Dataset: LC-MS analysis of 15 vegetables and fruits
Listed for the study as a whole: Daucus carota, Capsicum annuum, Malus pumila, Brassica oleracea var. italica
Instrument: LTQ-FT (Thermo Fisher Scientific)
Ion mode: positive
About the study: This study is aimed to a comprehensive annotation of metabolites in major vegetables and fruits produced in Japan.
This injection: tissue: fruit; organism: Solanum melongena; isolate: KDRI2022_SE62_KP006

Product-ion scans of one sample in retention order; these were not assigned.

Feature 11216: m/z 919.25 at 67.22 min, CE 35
  303.13  57
  465.16  16
  757.06  100
  781.54  8
  900.39  7
  901.53  6

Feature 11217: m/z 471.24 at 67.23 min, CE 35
  222.10  9
  269.26  3
  276.85  4
  291.36  10
  308.27  5
  311.35  6
  333.42  4
  412.20  3
  430.28  10
  435.18  7
  443.39  3
  453.20  100
  454.46  12
  455.26  8

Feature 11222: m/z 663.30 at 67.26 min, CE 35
  291.33  9
  318.65  7
  337.25  7
  417.07  7
  452.98  47
  470.60  26
  471.26  69
  519.77  7
  607.23  10
  616.88  14
  619.51  6
  627.15  34
  644.30  30
  645.22  100

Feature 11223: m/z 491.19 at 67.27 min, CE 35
  299.07  100
  473.30  11

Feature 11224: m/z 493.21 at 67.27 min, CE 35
  301.18  100
  431.43  3
  475.24  3

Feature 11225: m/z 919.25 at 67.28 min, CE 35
  303.05  69
  465.14  22
  757.10  100
  781.36  3
  782.54  4
  900.56  6
  901.57  5

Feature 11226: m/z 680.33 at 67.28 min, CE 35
  291.04  26
  337.20  26
  381.54  22
  419.07  25
  567.03  21
  576.45  21
  627.98  23
  644.83  32
  645.52  28
  649.11  20
  662.26  38
  663.57  100
  665.02  23
  671.93  21

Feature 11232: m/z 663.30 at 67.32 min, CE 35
  274.95  13
  291.25  28
  337.25  36
  435.32  10
  453.06  100
  470.33  14
  471.03  82
  491.32  10
  601.50  11
  627.03  40
  627.69  15
  644.15  28
  644.84  45
  645.45  64

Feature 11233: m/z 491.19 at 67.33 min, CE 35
  299.13  100
  455.28  5
  473.27  7

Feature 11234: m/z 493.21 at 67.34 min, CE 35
  301.12  100
  431.09  4
  432.27  3
  474.29  3
  475.29  4

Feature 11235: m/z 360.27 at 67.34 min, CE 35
  120.93  11
  153.01  54
  155.09  17
  275.06  10
  293.11  41
  311.55  15
  324.76  20
  332.16  15
  334.47  8
  342.24  100
  342.97  20
  343.85  15
  345.06  12
  350.72  12

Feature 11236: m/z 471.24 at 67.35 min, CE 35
  271.38  6
  291.21  8
  293.47  4
  296.80  4
  309.28  4
  327.39  5
  384.16  5
  389.95  7
  432.09  5
  435.23  17
  439.31  5
  453.16  100
  454.35  12
  455.86  4

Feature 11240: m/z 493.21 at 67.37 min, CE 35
  301.06  100
  431.21  4
  475.18  5

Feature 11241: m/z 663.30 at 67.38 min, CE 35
  430.46  22
  471.86  38
  475.40  37
  482.62  18
  494.18  28
  511.39  21
  543.61  24
  591.04  45
  599.78  25
  620.37  20
  629.18  98
  645.46  65
  646.22  100
  646.84  28

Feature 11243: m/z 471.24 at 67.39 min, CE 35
  218.07  4
  221.23  7
  283.37  11
  291.25  7
  342.37  5
  369.21  5
  397.31  6
  411.32  4
  425.26  8
  429.26  7
  435.17  27
  453.19  100
  454.49  6
  457.22  7

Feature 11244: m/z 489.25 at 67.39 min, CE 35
  221.23  29
  267.21  40
  297.09  49
  323.61  35
  327.27  32
  355.02  31
  375.40  29
  391.22  25
  393.06  24
  445.17  25
  453.34  32
  467.36  21
  470.80  100
  471.43  68

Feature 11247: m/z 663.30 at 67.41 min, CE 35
  273.11  36
  293.52  20
  327.40  17
  454.15  60
  472.39  31
  524.45  23
  552.49  17
  590.17  25
  628.08  40
  634.51  20
  636.75  18
  645.69  100
  646.45  82
  647.42  31

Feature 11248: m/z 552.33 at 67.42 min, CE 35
  184.00  100
  405.19  3
  434.29  12
  498.30  6
  500.35  4
  508.07  3
  516.36  25
  518.31  65
  533.54  5
  534.34  95
  543.25  3

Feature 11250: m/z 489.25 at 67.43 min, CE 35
  255.30  11
  264.92  10
  300.57  15
  302.42  25
  341.88  13
  353.48  9
  375.16  19
  412.97  11
  413.60  11
  415.15  15
  421.72  17
  428.98  9
  453.52  16
  471.14  100

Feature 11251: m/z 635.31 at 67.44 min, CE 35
  275.02  4
  283.09  5
  293.26  100
  419.09  6
  437.20  22
  455.14  95
  473.03  28
  563.13  4
  588.91  5
  598.88  4
  599.59  3
  616.97  11
  617.58  4

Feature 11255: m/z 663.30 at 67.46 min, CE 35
  332.21  24
  337.75  32
  363.12  34
  404.63  24
  454.20  69
  490.26  26
  504.22  28
  526.26  29
  551.54  24
  627.27  27
  636.32  66
  645.30  35
  646.26  100
  647.08  46

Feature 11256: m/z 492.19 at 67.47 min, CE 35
  299.14  58
  300.21  100
  307.12  7
  313.16  11
  351.25  47
  421.51  8
  430.42  8
  431.20  76
  439.16  6
  449.15  15
  456.77  8
  473.36  8
  474.29  68
  475.37  6

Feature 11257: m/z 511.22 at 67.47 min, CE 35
  164.83  3
  293.98  5
  301.03  32
  314.35  3
  319.18  100
  349.33  4
  369.13  3
  448.39  5
  453.29  5
  467.46  5
  493.13  26

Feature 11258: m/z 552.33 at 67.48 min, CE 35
  184.01  100
  380.43  4
  389.47  6
  405.43  4
  412.25  4
  423.21  5
  434.46  9
  497.54  5
  516.29  44
  518.35  65
  533.65  17
  534.33  81
  535.31  5
  543.32  6

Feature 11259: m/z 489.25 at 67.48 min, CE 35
  209.22  15
  237.18  23
  251.11  14
  304.37  12
  323.20  14
  360.12  12
  362.27  12
  382.99  12
  391.25  64
  431.21  11
  440.03  24
  442.30  21
  471.20  100
  480.86  11

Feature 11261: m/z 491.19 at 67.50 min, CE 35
  179.86  4
  277.18  5
  299.12  33
  300.12  100
  313.11  10
  318.06  5
  351.20  40
  431.22  46
  438.99  4
  449.01  12
  455.79  6
  456.90  5
  474.04  42
  482.89  4

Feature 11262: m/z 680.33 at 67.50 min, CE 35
  275.18  13
  312.92  14
  453.33  15
  465.70  15
  471.11  53
  519.35  14
  524.02  14
  606.35  22
  610.74  15
  627.30  23
  644.89  39
  661.44  76
  662.47  100
  663.40  19

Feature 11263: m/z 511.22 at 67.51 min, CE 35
  256.91  4
  275.09  7
  295.15  4
  301.12  33
  319.16  100
  391.03  4
  421.24  6
  449.24  4
  451.33  4
  453.44  7
  468.93  4
  474.71  8
  492.09  3
  493.25  17

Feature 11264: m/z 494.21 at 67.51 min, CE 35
  253.31  5
  260.25  4
  278.33  5
  280.03  3
  287.15  4
  301.18  40
  302.10  100
  335.49  5
  353.23  31
  433.11  19
  458.23  7
  475.56  22
  476.34  46
  480.17  3

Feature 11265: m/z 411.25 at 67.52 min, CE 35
  221.34  8
  256.18  10
  271.42  7
  290.23  15
  337.24  13
  349.26  7
  364.42  44
  365.33  46
  369.25  8
  370.16  12
  375.33  21
  379.25  12
  392.66  34
  393.29  100

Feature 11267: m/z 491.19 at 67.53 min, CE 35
  295.04  8
  299.07  27
  300.18  100
  313.04  8
  324.18  5
  351.18  29
  357.10  5
  403.47  4
  416.68  4
  431.26  39
  449.31  5
  473.79  25
  474.44  22
  483.40  4

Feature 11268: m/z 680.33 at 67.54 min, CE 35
  320.06  17
  453.23  23
  457.83  16
  470.99  92
  472.66  22
  525.92  20
  585.72  28
  617.47  20
  627.22  35
  645.08  38
  661.47  49
  662.36  100
  663.07  41
  664.20  23

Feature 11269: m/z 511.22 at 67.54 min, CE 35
  261.52  3
  275.07  4
  299.18  4
  301.28  26
  319.18  100
  338.98  3
  349.27  8
  412.57  3
  437.37  4
  465.31  3
  477.35  3
  492.65  16
  493.39  11

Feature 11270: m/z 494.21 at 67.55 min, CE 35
  260.20  6
  301.15  44
  302.10  100
  332.40  4
  335.07  4
  353.25  15
  356.55  4
  376.18  4
  405.39  4
  433.16  16
  458.23  4
  460.32  10
  476.17  32
  477.06  6

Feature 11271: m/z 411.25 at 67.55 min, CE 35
  240.18  13
  241.16  10
  263.08  9
  290.47  10
  304.44  14
  317.16  9
  323.09  10
  339.89  9
  364.25  27
  365.33  95
  369.97  9
  392.67  39
  393.39  100
  394.32  14

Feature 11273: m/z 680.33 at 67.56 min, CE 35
  308.64  11
  334.40  9
  470.86  92
  471.93  11
  548.23  13
  550.41  10
  584.87  11
  604.54  14
  627.13  12
  644.81  32
  645.46  10
  661.07  52
  662.22  100
  663.11  25

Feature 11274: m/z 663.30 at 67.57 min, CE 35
  304.48  13
  401.19  11
  445.22  12
  455.28  13
  473.25  15
  485.38  18
  546.28  12
  569.50  12
  591.12  15
  610.15  17
  629.42  21
  646.09  16
  646.70  39
  647.34  100

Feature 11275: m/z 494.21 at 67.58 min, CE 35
  260.12  9
  301.13  63
  302.15  100
  306.27  5
  333.37  7
  353.18  28
  433.28  7
  434.51  5
  447.76  8
  458.40  12
  460.18  19
  475.32  11
  476.34  69
  477.31  5

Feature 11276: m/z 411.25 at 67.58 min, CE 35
  239.12  7
  273.08  12
  290.31  7
  321.04  10
  323.19  8
  346.98  15
  364.41  47
  365.36  100
  369.49  8
  375.26  12
  387.84  8
  392.71  32
  393.33  72
  394.23  22

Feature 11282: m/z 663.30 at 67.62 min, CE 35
  379.19  31
  431.53  23
  467.24  24
  473.18  40
  490.13  24
  491.15  34
  507.69  25
  508.42  29
  510.38  23
  612.22  29
  619.28  39
  629.03  99
  646.83  100
  647.63  72

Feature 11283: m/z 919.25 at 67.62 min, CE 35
  303.01  60
  465.14  23
  757.07  100
  781.35  4
  900.53  5
  901.58  4

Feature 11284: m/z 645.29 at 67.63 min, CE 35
  273.11  7
  291.05  12
  337.15  9
  353.02  9
  411.05  6
  413.13  5
  417.27  6
  435.25  69
  453.24  100
  457.21  5
  599.47  22
  609.31  15
  613.09  8
  627.27  44

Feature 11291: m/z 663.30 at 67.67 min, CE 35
  220.10  7
  291.31  14
  337.25  21
  453.10  41
  470.99  33
  524.94  8
  551.45  8
  563.70  8
  603.54  10
  607.40  7
  635.35  8
  644.26  22
  645.12  100
  654.25  16

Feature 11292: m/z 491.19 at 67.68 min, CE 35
  299.05  100
  473.23  5

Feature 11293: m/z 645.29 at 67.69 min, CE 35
  280.88  5
  337.19  5
  415.30  5
  417.33  10
  435.30  100
  453.21  69
  457.11  7
  471.21  5
  502.38  6
  550.91  5
  605.76  6
  609.10  30
  613.08  6
  627.16  65

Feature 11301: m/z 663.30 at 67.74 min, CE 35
  337.27  22
  385.26  8
  417.51  14
  449.06  15
  453.25  17
  470.37  8
  471.20  33
  480.28  11
  508.27  10
  627.07  22
  632.11  9
  644.31  30
  645.11  100
  645.83  18

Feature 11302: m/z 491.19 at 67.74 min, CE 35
  163.01  4
  299.06  100
  473.21  9

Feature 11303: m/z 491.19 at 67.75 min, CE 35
  300.23  4
  301.11  100
  474.98  5

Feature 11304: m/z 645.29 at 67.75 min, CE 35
  291.23  4
  353.20  4
  407.35  5
  410.98  5
  435.22  100
  453.00  95
  453.62  5
  471.20  7
  506.63  9
  543.42  4
  599.37  4
  609.27  17
  626.40  14
  627.27  80

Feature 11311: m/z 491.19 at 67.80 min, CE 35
  162.99  4
  299.17  100
  473.30  4

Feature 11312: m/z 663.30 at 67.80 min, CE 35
  291.01  14
  337.35  27
  453.25  37
  470.58  18
  479.06  7
  515.60  10
  534.42  7
  594.49  9
  626.39  12
  627.31  16
  634.70  9
  644.47  26
  645.16  100
  646.22  14

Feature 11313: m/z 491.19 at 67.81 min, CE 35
  300.54  11
  301.20  100

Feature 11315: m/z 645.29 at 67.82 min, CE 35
  395.17  7
  413.26  18
  437.18  7
  455.21  100
  611.26  6
  629.30  39

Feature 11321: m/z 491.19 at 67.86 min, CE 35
  301.08  100

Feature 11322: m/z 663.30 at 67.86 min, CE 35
  228.16  13
  321.05  26
  381.29  14
  446.43  17
  498.18  14
  523.14  12
  542.17  11
  561.51  22
  604.47  15
  607.13  12
  620.59  12
  645.51  49
  646.53  100
  663.33  33

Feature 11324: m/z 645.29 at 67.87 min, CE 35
  395.24  6
  413.36  21
  437.21  6
  455.20  100
  611.20  6
  629.30  32

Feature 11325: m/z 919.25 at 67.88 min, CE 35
  302.98  68
  465.09  22
  757.05  100
  781.35  10
  900.79  6

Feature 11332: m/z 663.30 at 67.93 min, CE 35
  381.41  17
  435.18  17
  448.48  22
  467.28  32
  491.51  14
  505.53  15
  572.06  16
  573.89  27
  576.20  17
  602.28  16
  606.66  15
  628.56  40
  645.79  100
  646.49  66

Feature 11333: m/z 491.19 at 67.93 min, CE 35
  162.07  6
  163.02  6
  299.12  53
  300.14  100
  351.31  47
  357.20  4
  402.81  5
  428.69  5
  430.23  5
  447.35  8
  459.64  5
  473.40  5
  474.28  29
  475.18  5

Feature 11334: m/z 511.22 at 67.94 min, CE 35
  281.21  3
  300.08  6
  301.11  50
  319.11  100
  331.37  4
  337.08  3
  368.40  4
  449.24  4
  451.19  7
  477.53  4
  492.52  8
  493.41  11

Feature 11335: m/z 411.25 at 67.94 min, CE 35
  182.07  4
  218.95  5
  291.85  7
  293.18  8
  309.45  4
  314.14  6
  317.16  10
  340.07  5
  353.70  5
  365.29  18
  367.26  5
  375.34  13
  393.20  100
  394.20  5

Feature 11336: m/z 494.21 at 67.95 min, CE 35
  237.07  3
  300.99  40
  302.18  100
  353.12  6
  405.26  3
  433.48  6
  434.33  3
  475.30  3
  476.27  24

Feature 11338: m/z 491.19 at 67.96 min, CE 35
  162.94  7
  176.98  6
  180.00  6
  295.15  11
  299.18  49
  300.15  100
  333.09  6
  351.31  80
  421.14  6
  431.18  9
  456.72  10
  473.36  12
  474.29  45
  475.04  7

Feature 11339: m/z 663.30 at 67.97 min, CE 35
  380.87  13
  424.16  16
  448.22  13
  472.19  22
  518.55  19
  536.91  17
  559.74  20
  607.63  12
  608.25  26
  621.61  12
  628.20  29
  645.97  100
  646.72  40
  661.06  12

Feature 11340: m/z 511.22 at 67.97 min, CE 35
  162.66  5
  301.12  55
  319.17  100
  340.19  6
  349.27  4
  366.47  4
  390.95  4
  421.38  3
  492.86  28
  493.57  8

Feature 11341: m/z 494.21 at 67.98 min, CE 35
  257.25  4
  301.10  55
  302.16  100
  310.60  4
  352.17  4
  353.20  8
  406.24  7
  433.23  9
  436.25  4
  448.37  5
  460.33  5
  475.47  10
  476.29  31
  484.63  6

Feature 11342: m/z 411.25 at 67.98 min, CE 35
  261.11  7
  268.27  8
  293.12  9
  340.01  7
  352.29  7
  353.35  10
  365.34  9
  369.33  9
  370.22  6
  375.95  5
  379.22  5
  382.11  5
  393.12  100
  401.79  8

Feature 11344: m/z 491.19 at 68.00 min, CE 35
  241.09  3
  299.03  42
  300.11  100
  351.17  61
  379.15  3
  431.21  8
  447.23  5
  448.83  5
  456.36  13
  457.00  8
  473.25  9
  474.34  22

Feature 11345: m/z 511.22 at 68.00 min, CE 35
  219.06  7
  301.21  77
  313.32  3
  319.10  100
  339.22  4
  366.54  5
  383.28  4
  421.38  11
  424.37  3
  451.11  12
  465.27  9
  466.17  5
  475.30  5
  493.10  46

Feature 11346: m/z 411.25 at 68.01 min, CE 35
  236.85  6
  253.16  11
  267.08  9
  267.93  8
  279.17  6
  310.36  6
  317.00  15
  340.17  10
  353.30  14
  365.15  15
  375.22  19
  393.27  100
  394.42  14
  402.32  11

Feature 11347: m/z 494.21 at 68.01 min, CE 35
  173.89  5
  258.02  4
  300.43  6
  301.12  44
  302.09  100
  319.48  3
  353.36  7
  402.14  4
  430.02  3
  433.14  13
  434.78  4
  453.21  5
  476.27  17
  477.13  3

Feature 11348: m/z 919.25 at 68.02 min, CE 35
  303.03  67
  464.98  25
  757.04  100
  781.39  6
  900.56  6

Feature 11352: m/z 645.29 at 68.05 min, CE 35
  395.33  6
  413.29  21
  437.24  7
  455.17  100
  611.21  7
  629.29  38

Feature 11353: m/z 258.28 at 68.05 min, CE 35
  240.21  100

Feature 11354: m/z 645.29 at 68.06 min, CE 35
  403.59  19
  435.51  29
  436.21  96
  452.95  28
  454.04  40
  530.27  16
  576.09  12
  601.50  11
  610.13  52
  614.41  15
  627.32  19
  628.23  100
  629.09  10
  629.76  15

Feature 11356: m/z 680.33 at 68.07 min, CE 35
  367.13  57
  401.16  29
  456.45  31
  470.34  23
  514.32  35
  520.29  24
  540.77  25
  551.47  33
  610.66  34
  627.53  29
  644.37  58
  661.50  99
  662.32  100
  663.15  26

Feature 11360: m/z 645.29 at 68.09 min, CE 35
  291.38  5
  337.27  9
  376.38  5
  425.19  6
  435.29  100
  453.17  90
  469.20  7
  472.99  5
  527.29  5
  558.72  9
  609.25  30
  626.62  12
  627.31  81
  628.68  5

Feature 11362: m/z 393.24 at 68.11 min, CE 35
  154.88  100
  239.05  9
  375.21  5

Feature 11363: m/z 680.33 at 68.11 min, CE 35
  278.31  28
  293.29  21
  309.40  38
  413.19  22
  423.77  27
  456.25  20
  470.81  19
  599.76  32
  626.95  42
  644.43  27
  661.55  56
  662.48  100
  663.37  26
  671.86  20

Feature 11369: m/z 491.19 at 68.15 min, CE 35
  299.16  100
  447.36  5
  473.16  22

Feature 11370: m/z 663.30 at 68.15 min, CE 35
  275.36  9
  337.43  14
  359.49  8
  383.35  7
  424.84  11
  453.09  18
  471.02  12
  478.10  10
  488.44  8
  610.44  13
  617.63  12
  627.00  18
  644.29  46
  645.35  100

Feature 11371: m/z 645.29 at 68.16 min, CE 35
  291.05  9
  315.14  4
  337.09  7
  339.13  4
  391.58  6
  411.26  5
  425.59  4
  435.29  86
  453.15  100
  471.09  12
  557.54  5
  609.40  21
  626.81  13
  627.44  49

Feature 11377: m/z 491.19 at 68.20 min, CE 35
  163.03  4
  299.08  100
  447.37  8
  473.31  7

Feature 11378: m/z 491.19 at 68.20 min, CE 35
  301.10  100
  474.57  3
  475.37  5

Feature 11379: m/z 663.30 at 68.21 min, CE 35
  337.12  9
  353.25  6
  409.44  6
  453.22  17
  491.20  6
  542.42  6
  547.16  6
  582.39  6
  627.27  11
  630.37  8
  637.76  9
  640.76  6
  644.95  100
  645.85  6

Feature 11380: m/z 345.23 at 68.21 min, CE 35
  209.03  4
  213.19  4
  227.15  15
  230.93  3
  260.22  3
  271.07  3
  273.30  3
  298.98  4
  309.21  47
  326.72  54
  327.33  100

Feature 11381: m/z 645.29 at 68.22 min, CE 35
  273.04  11
  292.32  7
  337.25  13
  399.22  6
  411.23  8
  417.23  12
  435.21  94
  452.65  14
  453.31  79
  483.23  13
  609.00  29
  613.12  12
  627.21  100
  630.76  10

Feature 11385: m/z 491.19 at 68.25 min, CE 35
  163.02  4
  299.10  100
  473.28  12

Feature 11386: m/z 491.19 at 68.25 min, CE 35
  301.03  100
  475.19  5

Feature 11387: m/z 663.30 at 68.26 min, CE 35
  290.98  18
  337.14  41
  453.17  33
  471.12  52
  478.50  16
  488.06  14
  543.45  16
  570.68  13
  573.16  14
  608.51  16
  627.17  43
  644.74  100
  645.39  25
  654.23  16

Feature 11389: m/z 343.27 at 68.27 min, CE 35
  307.17  4
  325.18  100
